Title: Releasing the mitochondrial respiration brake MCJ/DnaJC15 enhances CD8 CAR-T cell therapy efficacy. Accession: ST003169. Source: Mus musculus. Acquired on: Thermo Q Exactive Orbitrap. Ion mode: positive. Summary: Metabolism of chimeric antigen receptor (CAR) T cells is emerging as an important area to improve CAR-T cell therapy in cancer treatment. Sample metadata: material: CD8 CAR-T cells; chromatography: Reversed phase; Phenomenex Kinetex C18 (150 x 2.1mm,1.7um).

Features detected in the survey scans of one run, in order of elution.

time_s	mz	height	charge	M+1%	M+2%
149	111.092	2.4e5	-	-	-
149	113.108	1.1e5	-	-	-
149	123.079	1.0e5	-	-	-
149	674.505	7.7e4	1	48	-
150	634.453	1.7e5	1	41	9
150	678.480	1.1e5	1	44	-
150	402.358	2.3e5	-	-	-
150	617.435	4.8e4	2	66	-
150	525.034	4.7e4	-	-	-
150	425.215	2.9e5	1	20	-
150	590.427	2.1e5	1	37	-
150	630.479	1.2e5	1	31	-
150	89.619	1.1e5	-	-	-
150	712.495	8.0e4	2	87	-
150	734.509	5.8e4	2	71	-
150	111.020	4.7e5	-	-	-
150	546.400	2.1e5	1	30	-
150	111.522	6.8e4	-	-	-
150	595.422	5.8e4	2	45	-
150	595.381	5.5e4	-	-	-
150	551.356	4.4e4	-	-	-
150	510.693	4.3e4	3	47	-
151	83.060	3.9e5	-	-	-
151	99.055	3.0e5	-	-	-
151	586.453	1.6e5	1	37	-
151	542.427	2.0e5	1	33	-
151	573.408	7.3e4	2	60	-
151	502.374	2.9e5	1	28	-
151	498.400	2.8e5	1	26	-
151	690.482	1.0e5	2	69	-
151	495.683	4.0e4	-	-	-
152	332.331	1.2e6	1	24	4
152	458.348	2.9e5	1	34	-
152	502.317	1.5e5	1	38	-
152	668.469	1.3e5	2	69	-
152	463.303	1.2e5	1	29	-
152	551.395	1.2e5	2	64	-
152	507.329	8.2e4	1	33	-
152	419.277	7.1e4	-	-	-
152	485.290	7.0e4	1	45	-
152	426.358	6.4e4	-	-	-
152	782.607	6.3e4	-	-	-
152	646.456	1.6e5	-	-	-
152	414.321	1.2e5	1	25	-
152	459.329	6.3e4	-	-	-
152	486.379	4.2e4	-	-	-
152	454.374	2.7e5	1	25	-
152	530.348	1.1e5	1	34	-
152	507.272	4.8e4	-	-	-
152	508.372	4.2e4	-	-	-
152	370.295	4.2e4	-	-	-
153	83.060	3.5e5	-	-	-
153	99.055	2.7e5	-	-	-
153	410.348	2.6e5	1	22	-
153	124.087	2.3e5	-	-	-
153	529.382	2.0e5	2	50	-
153	415.303	8.5e4	-	-	-
153	646.957	1.2e5	-	-	-
153	509.847	6.3e4	2	51	-
153	647.459	4.4e4	-	-	-
153	394.353	4.3e4	-	-	-
153	507.369	2.8e5	2	50	-
153	366.321	2.2e5	1	18	-
153	624.442	1.6e5	2	74	-
153	485.356	3.8e5	2	52	-
153	487.834	1.0e5	2	63	-
153	350.327	9.6e4	1	18	-
153	349.295	9.0e4	-	-	-
153	336.311	7.7e4	-	-	-
153	480.157	4.9e4	-	-	-
153	626.920	4.8e4	2	80	-
154	144.982	1.1e6	-	-	-
154	602.429	2.3e5	2	63	-
154	322.295	2.2e5	1	23	-
154	327.251	1.9e5	1	23	-
154	371.277	9.7e4	1	28	-
154	465.820	1.6e5	2	44	-
154	604.907	7.2e4	2	67	-
154	463.131	6.4e4	1	29	-
154	625.446	4.9e4	-	-	-
154	305.269	1.9e5	1	21	-
154	560.881	8.3e4	-	-	-
154	90.008	6.5e4	-	-	-
154	313.214	3.8e4	-	-	-
154	463.343	5.2e5	2	45	-
154	580.416	3.1e5	2	55	-
154	443.807	1.8e5	2	45	-
154	582.894	7.2e4	2	60	-
154	486.359	6.4e4	-	-	-
154	325.358	5.8e4	-	-	-
154	432.816	4.3e4	-	-	-
155	89.507	1.2e6	-	-	-
155	441.330	4.7e5	2	47	-
155	536.390	3.8e5	2	56	-
155	558.403	3.2e5	2	69	-
155	538.868	9.2e4	2	66	-
155	864.626	7.5e4	1	48	-
155	283.224	4.8e4	-	-	-
155	270.279	9.1e5	1	18	-
155	820.600	1.5e5	1	46	15
